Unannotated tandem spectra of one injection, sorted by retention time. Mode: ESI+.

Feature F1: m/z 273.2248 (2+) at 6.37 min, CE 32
mz,intensity
84.081,14
98.097,6
112.112,13
139.113,17
164.898,6
202.872,11
202.912,53
218.869,18
220.882,16
227.062,7
230.908,16
240.893,15
258.900,100
259.900,8
264.711,22
265.211,6
273.227,35
407.334,6

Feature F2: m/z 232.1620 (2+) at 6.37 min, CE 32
mz,intensity
55.055,32
84.081,61
85.028,87
143.070,25
166.124,38
174.121,46
183.912,95
188.117,100
192.156,46
199.943,28
201.162,45
201.922,27
202.132,26
214.151,84
214.654,25
217.955,43
223.156,68
391.260,31

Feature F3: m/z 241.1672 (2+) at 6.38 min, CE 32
mz,intensity
84.081,16
112.112,8
160.898,8
166.122,9
174.121,9
183.912,100
188.118,38
201.161,15
201.923,29
211.030,8
214.150,13
223.157,49
227.020,41
227.939,30
228.999,38
229.916,11
243.021,18
259.050,7

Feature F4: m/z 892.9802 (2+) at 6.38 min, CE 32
mz,intensity
129.103,4
138.055,3
185.165,8
212.103,3
213.160,4
231.099,3
259.093,3
802.424,4
873.465,9
874.465,3
892.973,100
972.520,6
973.511,3
1085.582,5
1214.629,3
1215.633,3
1444.717,6
1445.649,3

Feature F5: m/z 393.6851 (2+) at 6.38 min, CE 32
mz,intensity
62.433,45
62.484,44
70.065,66
84.045,72
84.081,78
91.355,52
98.132,48
110.072,76
112.111,79
113.956,48
130.065,100
220.774,57
354.476,68
374.754,55
376.283,67
379.495,91

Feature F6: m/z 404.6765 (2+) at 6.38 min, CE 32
mz,intensity
70.065,81
84.080,86
110.071,99
292.618,100
301.838,72
610.617,91

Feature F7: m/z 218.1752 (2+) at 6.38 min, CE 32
mz,intensity
72.937,2
84.960,4
85.029,3
99.081,2
100.085,3
129.091,100
173.049,4
183.914,3
187.003,7
187.974,3
190.995,3
191.059,3
201.045,4
204.017,4
205.012,25
205.985,2
206.979,3
218.176,29

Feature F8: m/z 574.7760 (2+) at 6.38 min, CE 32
mz,intensity
84.044,17
84.081,23
86.096,18
101.071,5
110.072,62
129.103,16
147.076,14
211.695,6
506.235,7
574.778,100

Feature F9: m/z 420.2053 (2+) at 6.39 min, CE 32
mz,intensity
80.513,41
110.072,53
129.103,52
131.632,49
187.443,44
212.211,45
403.154,100

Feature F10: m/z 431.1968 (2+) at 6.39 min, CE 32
mz,intensity
74.931,15
180.215,15
431.192,100
501.256,14

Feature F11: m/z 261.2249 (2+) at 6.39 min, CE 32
mz,intensity
58.066,20
84.081,19
98.096,4
112.112,24
201.180,6
215.179,8
215.678,3
224.184,9
252.206,9
252.712,100
253.213,29
261.225,61
303.230,5
336.251,3
376.284,5
393.311,24
394.317,5
464.386,7

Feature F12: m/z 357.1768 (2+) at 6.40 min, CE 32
mz,intensity
86.096,40
88.039,5
110.071,39
141.102,9
156.102,7
183.113,9
197.104,3
201.124,100
202.127,8
208.072,4
225.098,18
229.118,13
267.108,4
285.119,27
338.182,5
372.151,16
485.236,23
486.239,4

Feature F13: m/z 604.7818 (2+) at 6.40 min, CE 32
mz,intensity
84.044,4
110.071,27
156.077,29
187.108,7
239.151,5
280.130,6
298.140,15
326.135,8
335.171,8
442.211,6
491.749,9
532.274,6
570.272,4
604.784,100
669.336,12
784.362,10
883.432,4
1053.491,6

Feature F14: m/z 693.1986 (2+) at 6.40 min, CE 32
mz,intensity
101.071,13
110.071,50
120.081,15
129.103,41
130.050,14
136.076,37
147.076,15
178.086,13
185.164,15
223.108,100
224.110,13
251.102,49
745.852,15
746.107,14
778.376,18
778.880,12
1363.413,55
1364.399,31

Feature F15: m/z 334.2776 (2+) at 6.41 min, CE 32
mz,intensity
58.066,12
84.081,18
112.112,31
129.139,5
130.066,7
261.060,17
265.721,10
274.728,11
279.074,5
297.238,12
302.803,5
311.768,6
325.249,7
325.762,18
326.267,8
334.278,100
494.397,7
539.416,14

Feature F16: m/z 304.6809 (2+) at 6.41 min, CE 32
mz,intensity
58.066,59
84.045,40
84.081,69
112.113,80
139.113,53
202.875,30
217.133,27
218.868,72
220.883,38
243.707,43
252.221,66
252.721,26
259.143,91
264.713,60
265.216,27
273.226,100
273.727,51
295.713,30

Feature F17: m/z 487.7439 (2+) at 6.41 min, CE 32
mz,intensity
72.081,65
110.071,8
141.102,10
183.113,7
187.108,100
201.123,17
215.103,35
229.118,13
239.149,5
241.133,5
380.695,12
433.207,6
532.272,34
533.274,6
661.316,32
662.311,7
760.383,37
761.389,14

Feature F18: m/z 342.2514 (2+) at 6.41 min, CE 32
mz,intensity
63.045,9
70.065,16
84.081,21
86.096,70
98.096,21
110.072,11
112.112,13
137.393,9
156.076,12
176.093,19
201.122,100
223.173,12
229.119,41
273.229,22
333.247,28
333.750,10
412.202,10
599.686,9

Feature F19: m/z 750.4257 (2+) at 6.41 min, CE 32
mz,intensity
105.066,15
110.072,39
126.055,11
129.066,15
129.102,100
130.051,11
138.055,19
147.077,21
186.123,12
196.145,17
197.130,18
214.156,22
216.097,25
240.136,19
245.078,13
741.423,32
741.917,53
742.406,27

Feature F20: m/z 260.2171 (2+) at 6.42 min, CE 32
mz,intensity
58.065,22
84.081,27
85.029,14
112.112,32
168.925,7
183.913,12
185.928,8
201.660,11
203.939,9
213.962,10
214.170,12
227.935,10
231.970,7
251.704,100
252.205,31
252.712,11
391.295,24
462.368,7

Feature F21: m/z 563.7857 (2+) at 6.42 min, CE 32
mz,intensity
83.061,9
84.045,23
84.081,16
86.097,35
110.071,100
126.942,11
129.103,12
195.083,11
203.102,12
213.097,33
231.105,9
563.786,88
661.553,10
886.454,12
914.440,19

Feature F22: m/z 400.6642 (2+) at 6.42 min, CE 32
mz,intensity
69.070,8
86.096,100
87.100,4
110.071,36
156.076,3
159.092,5
164.081,3
188.071,4
236.065,3
253.094,14
271.104,3
340.126,4
368.121,9
400.664,6
457.179,3
483.149,10
484.151,2
687.238,11

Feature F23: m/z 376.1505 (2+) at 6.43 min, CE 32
mz,intensity
110.072,38
216.108,59
216.610,10
230.107,15
231.112,12
245.108,23
254.116,16
273.621,58
274.124,14
279.622,20
287.620,13
288.626,32
302.625,50
311.629,31
312.130,10
319.140,12
367.147,13
376.151,100

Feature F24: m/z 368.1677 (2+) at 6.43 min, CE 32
mz,intensity
80.729,15
86.097,21
106.595,14
110.072,66
175.133,15
201.123,69
285.119,31
368.166,100
372.150,20
580.578,18
713.349,29

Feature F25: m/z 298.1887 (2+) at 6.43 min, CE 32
mz,intensity
58.965,2
67.776,2
76.650,2
84.081,3
87.056,3
106.711,2
227.658,4
266.022,6
281.051,10
282.052,21
283.042,6
284.031,17
285.024,3
299.983,4
300.062,100
300.144,3
301.060,14
411.153,2

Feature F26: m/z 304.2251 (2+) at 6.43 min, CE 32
mz,intensity
58.066,39
84.081,44
112.112,62
139.112,51
202.874,17
218.871,22
220.885,19
243.708,27
252.220,39
259.142,21
264.712,70
265.214,20
273.225,79
273.724,29
295.219,16
295.716,28
304.225,100
407.341,17

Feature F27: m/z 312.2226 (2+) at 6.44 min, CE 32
mz,intensity
84.081,17
112.112,65
129.139,100
130.142,6
135.081,21
181.088,8
187.112,9
203.223,82
204.227,7
205.122,33
223.134,11
237.131,6
263.705,8
281.054,11
281.224,13
299.062,53
385.203,9
403.213,8

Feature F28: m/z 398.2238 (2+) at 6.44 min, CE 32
mz,intensity
70.065,100
93.848,16
110.072,22
126.499,16
132.590,20
177.649,16
195.114,37
213.124,39
243.639,62
292.166,28
389.217,54
486.269,17
500.171,17
794.865,21

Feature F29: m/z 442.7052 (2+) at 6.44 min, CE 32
mz,intensity
72.081,53
72.536,42
84.044,63
86.097,95
110.071,100
112.111,47
129.101,48
146.230,49
227.140,75
307.110,40
327.201,45
425.272,48

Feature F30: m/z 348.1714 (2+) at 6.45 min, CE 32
mz,intensity
85.028,99
112.112,90
129.416,71
172.857,82
183.113,100
333.851,85
336.233,80
482.633,87
681.881,88

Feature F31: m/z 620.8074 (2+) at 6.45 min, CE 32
mz,intensity
110.071,80
130.066,5
159.092,9
188.103,4
195.088,4
213.098,40
216.098,5
312.167,4
583.290,11
583.791,5
612.296,8
620.808,100
630.284,4
901.450,4
929.448,8
1000.518,8
1028.520,16
1029.510,6

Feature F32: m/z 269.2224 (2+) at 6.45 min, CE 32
mz,intensity
58.066,9
84.081,15
98.096,10
112.112,24
126.127,7
129.139,17
140.642,12
144.139,14
149.154,7
149.646,62
150.148,9
158.160,100
158.661,14
169.170,5
187.111,6
205.123,24
241.226,6
269.222,8

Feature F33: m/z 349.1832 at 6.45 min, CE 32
mz,intensity
349.183,100
349.339,1
349.385,1

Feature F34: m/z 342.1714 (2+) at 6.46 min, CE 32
mz,intensity
84.081,22
86.096,53
98.096,41
110.072,37
112.112,21
156.077,82
158.081,27
176.092,51
201.124,100
221.149,25
223.178,34
273.224,81
273.727,20
324.240,40
333.245,56
333.744,22
455.224,21
490.399,41

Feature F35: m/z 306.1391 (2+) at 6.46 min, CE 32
mz,intensity
84.044,9
100.112,8
197.112,17
206.119,18
208.599,8
219.865,11
239.620,7
240.115,10
248.131,8
253.121,100
253.623,19
260.146,8
261.634,42
262.133,13
289.116,20
291.938,7
297.625,79
298.126,16

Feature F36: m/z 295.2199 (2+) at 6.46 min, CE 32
mz,intensity
58.066,23
84.081,39
112.112,51
139.111,20
208.884,24
218.871,18
236.880,38
248.909,27
250.893,33
254.889,21
259.145,41
262.892,20
264.710,21
273.223,20
281.911,18
286.710,46
295.220,100
461.307,21

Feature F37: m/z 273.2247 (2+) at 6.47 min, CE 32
mz,intensity
58.065,11
84.081,23
98.084,7
98.096,10
112.112,22
139.111,23
200.917,7
202.911,46
218.869,14
220.886,10
230.906,25
240.890,14
258.900,100
259.905,10
264.713,30
265.210,8
273.227,56
407.335,9

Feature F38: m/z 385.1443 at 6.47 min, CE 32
mz,intensity
70.065,10
99.378,7
143.917,7
201.385,9
385.139,100

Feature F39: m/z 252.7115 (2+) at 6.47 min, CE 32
mz,intensity
58.065,7
70.065,4
84.081,22
84.959,9
98.096,17
112.112,26
189.971,4
201.180,7
207.979,7
208.978,5
215.177,11
224.182,8
237.991,7
238.941,8
243.700,7
252.712,100
393.308,22
394.317,6

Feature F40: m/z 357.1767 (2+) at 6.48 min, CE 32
mz,intensity
61.561,13
84.081,19
86.097,36
110.071,50
112.113,13
128.158,15
137.107,14
201.123,100
216.455,14
264.194,13
285.120,29
372.149,22
485.229,20

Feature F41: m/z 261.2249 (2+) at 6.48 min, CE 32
mz,intensity
58.065,19
84.081,20
85.028,5
98.097,3
112.112,25
144.128,4
201.180,5
215.178,10
224.182,8
252.205,5
252.712,100
253.213,29
261.227,78
303.232,4
376.284,5
393.311,24
394.312,5
464.385,7

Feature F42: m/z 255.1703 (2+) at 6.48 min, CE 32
mz,intensity
70.065,9
114.104,13
145.123,9
159.120,9
166.129,9
168.126,29
174.127,8
188.124,9
215.165,44
215.668,12
223.164,11
224.171,24
228.156,10
237.160,100
237.662,32
240.936,9
246.165,48
246.665,14

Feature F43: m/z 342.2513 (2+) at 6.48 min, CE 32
mz,intensity
84.081,30
98.084,20
98.096,39
112.112,21
158.081,26
176.092,58
201.123,27
223.177,37
252.713,23
266.217,19
273.225,100
273.728,30
279.223,19
315.235,19
324.241,46
333.248,57
342.251,21
490.401,37

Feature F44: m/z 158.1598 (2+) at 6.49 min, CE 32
mz,intensity
72.081,15
80.945,31
82.933,15
89.107,14
98.955,16
112.112,36
112.970,15
115.970,14
116.966,62
118.955,37
129.986,32
130.956,22
130.982,99
131.953,13
133.942,16
144.002,27
144.998,100
159.984,15

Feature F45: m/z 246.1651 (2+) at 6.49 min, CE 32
mz,intensity
70.065,8
85.029,18
114.103,7
168.126,9
168.925,10
183.912,100
185.928,17
199.944,36
201.923,27
203.938,15
213.959,38
215.165,13
217.954,47
223.161,8
228.154,7
231.968,26
237.160,35
237.663,9

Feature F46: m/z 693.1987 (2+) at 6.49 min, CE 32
mz,intensity
110.071,16
129.102,12
130.050,5
136.076,21
178.088,6
185.164,7
223.108,48
224.110,6
231.098,5
251.103,22
350.173,5
693.194,100
778.607,6
778.908,8
803.401,7
1363.409,18
1364.395,13
1365.376,6

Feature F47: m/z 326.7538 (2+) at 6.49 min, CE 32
mz,intensity
58.065,16
80.818,7
84.081,22
89.060,100
98.984,20
112.112,33
133.087,95
141.009,8
174.992,9
177.112,25
271.701,12
280.705,18
281.208,10
313.201,9
318.239,30
326.754,100
524.364,17

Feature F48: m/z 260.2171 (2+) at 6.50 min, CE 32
mz,intensity
58.065,21
60.081,10
81.070,7
83.085,8
84.081,22
85.028,100
98.096,7
112.112,37
186.050,20
201.112,32
201.660,58
202.160,12
210.173,25
251.207,8
251.704,58
252.205,16
291.208,9
391.295,10

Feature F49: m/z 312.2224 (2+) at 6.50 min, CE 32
mz,intensity
58.066,9
64.995,7
84.080,16
91.055,7
112.113,25
129.139,18
155.119,14
281.053,20
281.224,12
283.029,8
297.048,12
299.062,100
312.227,23
315.885,9

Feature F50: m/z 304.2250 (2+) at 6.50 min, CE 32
mz,intensity
58.066,28
84.082,38
98.097,15
112.113,51
139.113,37
202.876,17
206.035,18
218.872,27
220.886,16
243.709,29
252.223,29
264.711,70
265.217,20
273.225,81
273.727,44
290.016,21
295.716,25
304.227,100

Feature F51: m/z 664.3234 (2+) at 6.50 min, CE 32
mz,intensity
110.071,65
115.050,4
129.102,5
130.066,4
159.092,8
195.087,4
202.083,6
213.098,32
612.808,4
626.807,9
655.315,4
659.318,4
664.324,100
988.474,4
1016.464,5
1087.549,9
1115.559,10
1116.554,5

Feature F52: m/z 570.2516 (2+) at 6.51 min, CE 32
mz,intensity
84.045,46
84.080,43
86.096,100
101.071,30
102.055,16
110.071,70
119.082,15
129.103,42
136.076,26
210.801,15
245.080,14
379.260,15
465.330,46
466.332,29
507.340,41
508.345,26
669.295,19
673.290,14

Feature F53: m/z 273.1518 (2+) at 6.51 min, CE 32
mz,intensity
84.080,17
98.097,8
112.112,17
139.112,13
164.899,9
202.873,11
202.912,55
216.889,6
218.868,18
220.882,14
230.907,23
240.888,14
245.105,6
258.901,100
264.711,20
265.212,6
417.309,6
485.111,7

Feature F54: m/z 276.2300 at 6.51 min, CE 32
mz,intensity
84.081,100
84.960,44
104.896,41
112.112,94
129.139,69
163.076,60
190.872,37
208.884,52
218.867,60
273.993,42

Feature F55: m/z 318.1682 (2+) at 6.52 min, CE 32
mz,intensity
84.044,22
102.056,15
110.071,66
156.077,76
176.084,28
201.127,14
202.876,18
218.867,23
221.104,70
249.100,98
267.108,100
268.114,16
285.119,17
291.148,18
297.186,72
298.187,18
315.194,51
316.201,17

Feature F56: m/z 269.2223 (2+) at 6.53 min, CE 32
mz,intensity
58.065,16
84.081,21
98.096,10
112.113,90
129.139,100
149.647,29
157.102,12
158.160,45
158.661,11
196.081,13
199.111,27
203.223,69
205.120,10
217.122,59
251.705,11
260.215,21
260.710,14
302.802,10

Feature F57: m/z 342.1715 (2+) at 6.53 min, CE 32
mz,intensity
86.097,39
88.039,9
98.097,6
110.071,34
141.103,9
156.077,86
156.102,7
176.092,7
183.113,10
201.123,100
202.126,8
229.118,9
269.162,6
273.225,7
289.650,6
333.244,7
340.199,9
455.225,27

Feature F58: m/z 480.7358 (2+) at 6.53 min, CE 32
mz,intensity
72.081,16
84.081,7
187.108,33
192.138,5
215.103,12
224.148,5
237.160,11
238.162,13
350.226,5
351.237,13
417.285,7
434.297,7
435.294,100
436.303,14
462.301,5
532.272,12
647.303,8
746.370,9

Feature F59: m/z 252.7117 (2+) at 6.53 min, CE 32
mz,intensity
58.065,8
84.081,20
84.960,7
98.096,6
112.112,31
201.182,3
207.981,3
208.978,3
215.177,11
224.183,11
237.906,3
238.946,6
243.705,3
244.713,3
252.712,100
376.291,3
393.311,22
394.314,3

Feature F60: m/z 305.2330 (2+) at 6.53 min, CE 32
mz,intensity
58.065,35
84.081,36
112.112,55
139.112,53
202.874,21
218.869,45
220.885,18
244.712,37
253.227,68
253.728,16
259.142,54
265.218,16
265.721,70
266.221,16
274.233,100
274.735,34
305.231,44
409.354,19

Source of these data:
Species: Homo sapiens
Instrument: Thermo Q Exactive HF-X Orbitrap
Preparation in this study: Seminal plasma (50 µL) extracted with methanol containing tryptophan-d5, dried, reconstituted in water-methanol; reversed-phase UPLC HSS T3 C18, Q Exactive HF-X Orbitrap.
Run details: material: seminal plasma; clinical group: low semen quality; birth outcome: Not-live birth; chromatography: Reversed phase; Acquity UPLC HSS T3 C18 (100 x 2.1mm, 1.8um)
Study: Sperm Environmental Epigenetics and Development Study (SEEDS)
